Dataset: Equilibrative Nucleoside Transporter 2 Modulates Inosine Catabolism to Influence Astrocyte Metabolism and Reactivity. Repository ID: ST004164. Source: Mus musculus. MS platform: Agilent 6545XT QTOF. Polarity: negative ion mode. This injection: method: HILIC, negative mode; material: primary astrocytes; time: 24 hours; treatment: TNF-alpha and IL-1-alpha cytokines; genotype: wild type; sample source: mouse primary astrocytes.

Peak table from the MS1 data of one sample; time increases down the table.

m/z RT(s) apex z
229.0 324 3.0e2 -
512.8 326 3.5e2 -
259.0 326 2.5e2 -
129.0 327 3.4e2 -
181.0 328 2.8e2 -
196.9 329 3.2e2 -
67.0 348 3.2e2 -
252.9 348 3.0e2 -
641.9 355 3.0e2 -
201.0 356 3.1e2 -
337.0 358 3.4e2 -
88.0 358 3.0e2 -
63.0 359 3.2e2 -
252.9 359 2.7e2 -
265.1 360 3.2e2 -
112.0 360 3.0e2 -
62.0 366 3.0e2 -
136.9 367 3.4e2 -
78.0 371 3.2e2 -
192.0 373 3.2e2 -
174.0 379 2.5e2 -
234.0 380 3.0e2 -
73.0 380 2.5e2 -
255.2 381 2.8e2 -
157.0 384 2.5e2 -
80.9 385 3.4e2 -
80.9 406 2.8e2 -
85.0 410 3.6e2 -
157.0 418 3.3e2 -
157.0 426 3.3e2 -
198.0 428 2.7e2 -
66.0 432 2.9e2 -
167.0 438 3.4e2 -
221.0 440 2.6e2 -
292.9 441 3.3e2 -
257.0 445 3.0e2 -
292.9 447 3.4e2 -
189.0 448 2.7e2 -
66.0 451 2.9e2 -
221.0 458 2.5e2 -
137.9 467 3.1e2 -
66.0 468 2.5e2 -
417.1 473 3.3e2 -
120.0 484 3.4e2 -
167.0 485 3.6e2 -
258.9 487 3.1e2 -
221.0 487 2.5e2 -
303.5 490 2.6e2 -
233.0 500 2.6e2 -
477.7 504 2.7e2 -
436.1 504 3.2e2 -
80.9 505 3.6e2 -
336.9 509 3.0e2 -
372.1 509 2.9e2 -
483.7 512 3.0e2 -
198.0 512 2.7e2 -
234.9 514 3.4e2 -
199.0 515 2.4e2 -
336.9 515 3.5e2 -
436.1 516 3.0e2 -
260.1 516 3.4e2 -
137.9 517 2.9e2 -
416.1 519 3.2e2 -
303.5 523 3.3e2 -
80.9 526 3.1e2 -
83.0 526 2.9e2 -
66.0 528 3.5e2 -
234.9 529 2.6e2 -
477.7 530 2.9e2 -
221.0 531 3.0e2 -
684.3 533 3.1e2 -
234.9 534 3.3e2 -
83.0 534 3.0e2 -
416.1 538 2.7e2 -
120.0 541 2.6e2 -
199.0 542 3.5e2 -
417.1 543 2.8e2 -
80.9 543 3.5e2 -
221.0 544 2.7e2 -
252.0 546 2.6e2 -
83.0 547 3.0e2 -
233.0 551 3.5e2 -
221.0 551 3.3e2 -
303.5 552 3.0e2 -
463.1 553 3.3e2 -
120.0 556 3.5e2 -
477.7 556 2.8e2 -
478.1 557 3.2e2 -
198.0 558 3.2e2 -
62.0 559 3.1e2 -
80.9 560 2.8e2 -
469.1 560 2.4e2 -
281.1 563 2.7e2 -
120.0 566 2.9e2 -
469.1 566 2.7e2 -
478.1 568 3.3e2 -
372.1 568 2.7e2 -
344.0 570 3.0e2 -
62.0 571 2.9e2 -
120.0 572 3.2e2 -
120.0 573 2.9e2 -
116.9 577 3.2e2 -
80.9 578 3.0e2 -
469.1 578 2.9e2 -
281.5 578 2.4e2 -
120.0 580 3.5e2 -
372.1 580 2.6e2 -
466.9 582 2.7e2 -
478.1 582 2.5e2 -
233.0 584 2.9e2 -
66.0 588 3.5e2 -
463.0 588 3.5e2 -
478.1 593 3.5e2 -
62.0 594 3.3e2 -
66.0 594 3.3e2 -
83.0 594 3.1e2 -
80.9 597 3.0e2 -
301.0 597 2.7e2 -
467.0 598 3.0e2 -
199.0 598 3.0e2 -
208.0 600 2.7e2 -
62.0 601 3.1e2 -
198.0 602 3.5e2 -
463.0 603 2.9e2 -
83.0 604 3.2e2 -
372.1 605 2.9e2 -
489.1 606 3.3e2 -
281.5 606 3.2e2 -
347.1 606 2.8e2 -
281.1 607 3.2e2 -
466.9 608 2.8e2 -
462.6 608 3.4e2 -
468.7 609 3.0e2 -
544.8 609 3.1e2 -
83.0 612 3.0e2 -
62.0 612 3.2e2 -
199.0 613 3.0e2 -
80.9 614 2.7e2 -
456.0 616 3.1e2 -
489.1 617 2.8e2 -
360.9 619 2.6e2 -
208.0 620 2.8e2 -
120.0 620 3.4e2 -
62.0 623 3.3e2 -
199.0 624 2.9e2 -
456.1 626 3.3e2 -
550.4 627 2.8e2 -
372.1 627 2.6e2 -
85.0 627 3.1e2 -
116.9 628 3.0e2 -
608.1 629 2.9e2 -
281.1 630 2.9e2 -
281.5 630 2.9e2 -
544.8 632 3.1e2 -
347.1 633 2.7e2 -
111.0 636 3.2e2 -
550.4 636 2.9e2 -
489.1 636 3.5e2 -
468.7 637 3.1e2 -
608.1 640 3.2e2 -
97.0 641 3.2e2 -
80.9 643 2.5e2 -
456.0 644 3.4e2 -
116.9 644 2.9e2 -
85.0 645 3.4e2 -
281.5 645 3.3e2 -
301.0 645 3.2e2 -
272.1 646 3.2e2 -
404.1 647 2.5e2 -
467.0 648 3.4e2 -
281.1 648 3.4e2 -
456.0 649 3.5e2 -
62.0 649 3.2e2 -
483.1 650 3.4e2 -
137.9 651 2.9e2 -
116.9 651 2.3e2 -
199.0 652 3.5e2 -
111.0 652 3.1e2 -
97.0 653 3.2e2 -
426.6 654 3.0e2 -
272.1 656 3.0e2 -
469.4 658 3.1e2 -
483.1 658 2.8e2 -
301.0 660 3.4e2 -
608.1 661 3.2e2 -
199.0 661 2.9e2 -
312.0 662 3.5e2 -
490.1 663 3.0e2 -
478.4 663 2.5e2 -
337.9 664 2.6e2 -
404.1 665 2.9e2 -
335.9 666 3.4e2 -
85.0 668 2.7e2 -
307.6 669 2.8e2 -
80.9 670 3.3e2 -
451.6 671 3.2e2 -
199.0 673 3.5e2 -
623.1 675 3.2e2 -
622.8 676 3.3e2 -
395.1 676 2.7e2 -
